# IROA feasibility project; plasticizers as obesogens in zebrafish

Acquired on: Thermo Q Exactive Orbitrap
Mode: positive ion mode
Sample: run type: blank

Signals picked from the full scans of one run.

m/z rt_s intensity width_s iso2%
91.524 508 9.7e4 2 -
127.111 508 8.4e4 2 -
73.532 508 6.1e4 7 -
83.517 508 6.0e4 4 -
145.122 508 2.5e4 2 -
133.065 508 2.2e4 2 -
99.558 508 2.0e4 5 -
131.106 508 1.9e4 5 -
90.549 508 8.3e4 15 -
207.158 508 6.2e4 9 -
197.992 508 2.4e4 130 -
214.917 508 1.7e4 9 -
348.722 509 1.9e4 1 -
134.991 509 1.7e4 2 -
357.235 509 2.9e4 2 -
359.713 509 1.9e4 2 -
97.534 509 4.9e4 177 -
94.521 509 4.2e4 245 -
255.119 509 2.3e4 12 -
99.505 510 2.4e4 6 -
102.509 510 3.0e4 5 -
459.255 511 4.8e4 3 -
397.175 511 2.2e4 2 -
437.274 511 1.8e4 3 -
83.536 511 7.6e4 2 -
238.113 511 2.3e4 3 -
81.540 511 1.6e4 5 -
91.524 511 9.7e4 8 -
229.141 511 5.9e4 9 -
90.507 511 5.5e4 2 -
143.106 511 5.0e4 13 -
125.096 512 4.6e4 9 -
204.102 512 2.3e4 3 -
99.557 512 2.2e4 5 -
90.549 512 7.8e4 7 -
73.532 513 5.4e4 1 -
93.024 513 3.6e4 61 -
70.514 513 3.6e4 6 -
285.130 513 2.5e4 3 -
201.096 513 1.8e4 3 -
102.006 513 7.1e4 2 -
363.237 513 5.1e4 4 -
112.520 513 2.7e4 34 -
379.247 513 2.3e4 2 -
269.135 513 1.6e4 5 -
83.517 514 5.8e4 3 -
277.067 514 4.3e4 3 -
131.533 514 5.3e4 1 -
111.080 514 3.9e4 21 -
124.544 514 2.6e4 4 -
132.531 514 2.1e4 2 -
168.565 514 2.0e4 2 -
283.180 514 1.7e4 2 -
136.544 515 8.0e4 4 -
139.075 515 3.9e4 6 -
127.538 515 1.7e4 2 -
83.085 515 1.6e4 4 -
175.096 515 1.3e5 3 -
83.536 515 7.7e4 20 -
129.091 515 4.2e4 6 -
197.078 515 1.7e4 3 -
254.070 515 2.2e4 5 -
183.132 515 1.8e4 9 -
82.519 515 2.2e4 10 -
137.045 515 1.6e4 5 -
148.553 516 2.4e4 3 -
99.526 516 2.0e4 5 -
106.539 516 2.7e4 54 -
207.099 516 2.1e4 10 -
90.009 516 1.6e4 3 -
157.045 517 2.1e4 9 -
98.014 517 8.5e4 393 -
401.260 517 1.8e4 2 -
134.991 517 1.6e4 8 -
149.059 518 2.0e4 7 -
90.503 518 7.9e4 17 -
88.509 518 1.6e4 1 -
102.007 518 7.5e4 8 -
83.517 519 6.5e4 6 -
176.125 519 1.6e4 1 -
91.524 519 9.1e4 3 -
267.156 519 2.2e4 6 -
181.122 519 1.6e4 5 -
102.028 519 4.7e4 2 -
168.109 519 3.9e4 3 -
70.514 519 3.7e4 4 -
363.237 519 7.5e4 2 -
91.504 519 2.9e4 40 -
221.609 519 2.2e4 2 -
132.523 520 3.1e4 4 -
201.096 520 2.3e4 2 -
177.040 520 4.0e4 6 -
168.054 520 2.0e4 4 -
169.052 520 1.7e4 4 -
78.999 520 1.6e4 2 -
271.115 520 4.7e4 3 -
150.043 520 2.7e4 5 -
151.041 520 2.5e4 4 -
191.070 520 1.9e4 4 -
144.031 521 4.6e4 4 -
100.014 521 1.7e4 5 -
83.038 521 3.5e4 2 -
146.499 521 1.7e4 13 -
82.019 521 3.0e4 6 -
140.010 522 3.5e4 75 -
99.559 522 1.7e4 5 -
99.526 522 1.7e4 1 -
329.156 522 2.4e4 2 -
146.096 522 3.0e4 4 -
459.254 522 1.6e4 2 -
90.506 523 6.1e4 2 -
171.005 523 4.2e4 258 -
212.141 523 3.9e4 2 -
139.052 524 9.4e4 2 -
83.517 524 6.1e4 5 -
201.096 524 4.6e4 3 -
385.219 524 2.8e4 3 -
99.556 524 2.7e4 11 -
176.143 524 2.3e4 3 -
137.132 524 1.9e4 3 -
210.101 524 1.8e4 2 -
309.205 524 1.6e4 2 -
345.226 524 1.6e4 2 -
181.099 524 9.0e4 2 -
221.609 524 5.9e4 2 -
130.997 524 1.6e4 1 -
361.190 524 2.9e4 2 -
116.107 524 1.9e4 19 -
103.507 524 1.8e4 3 -
245.137 525 2.9e4 2 -
212.117 525 2.9e4 2 -
285.130 525 2.1e4 4 -
105.531 525 1.6e4 8 -
73.532 525 6.1e4 10 -
70.514 525 3.4e4 4 -
95.085 526 2.3e4 19 -
142.505 526 1.6e4 3 -
147.044 526 4.7e4 7 -
459.254 526 2.3e4 3 -
238.113 526 2.2e4 2 -
109.065 526 1.7e4 6 -
100.040 526 1.6e4 11 -
110.049 526 1.6e4 6 -
83.517 527 6.6e4 4 -
83.037 527 5.8e4 10 -
83.085 527 2.1e4 5 -
167.107 527 2.0e4 4 -
104.507 527 1.6e4 3 -
119.054 527 2.7e4 4 -
142.123 527 6.5e4 4 -
101.096 527 6.4e4 3 -
155.070 527 5.6e4 8 -
108.536 527 4.5e4 6 -
108.518 527 3.6e4 6 -
156.049 527 3.6e4 6 -
145.122 527 3.1e4 4 -
131.064 527 2.1e4 3 -
103.526 527 2.0e4 4 -
123.055 527 1.7e4 2 -
100.529 528 5.0e4 11 -
99.526 528 2.8e4 5 -
100.533 528 2.2e4 8 -
121.557 528 9.2e4 4 -
201.088 528 7.4e4 4 -
247.084 528 5.4e4 3 -
130.086 528 4.0e4 5 -
99.558 528 2.7e4 4 -
167.557 528 2.4e4 6 -
95.546 528 1.7e4 2 -
90.507 528 6.2e4 3 -
92.024 528 2.8e4 21 -
142.572 528 2.5e4 4 -
81.014 528 2.5e4 5 -
188.128 529 2.4e4 6 -
109.022 529 1.0e5 40 -
217.133 529 6.5e4 3 -
140.054 529 4.5e4 15 -
238.113 529 1.9e4 2 -
112.037 529 1.7e4 2 -
83.517 529 5.7e4 2 -
193.083 529 2.4e4 18 -
90.503 530 7.7e4 5 -
110.009 530 3.1e4 2 -
99.505 530 3.0e4 17 -
177.133 530 2.3e4 9 -
209.115 530 1.8e4 3 -
157.122 530 1.6e4 2 -
70.514 530 3.9e4 5 -
329.156 530 2.3e4 2 -
100.040 531 1.7e4 12 -
90.548 531 8.6e4 12 -
102.060 531 8.3e4 14 -
83.517 531 6.1e4 3 -
73.532 532 7.1e4 2 -
197.115 532 5.8e4 5 -
175.133 532 3.7e4 4 -
128.546 532 2.1e4 6 -
285.130 532 2.9e4 5 -
205.133 532 2.3e4 3 -
83.037 532 5.8e4 6 -
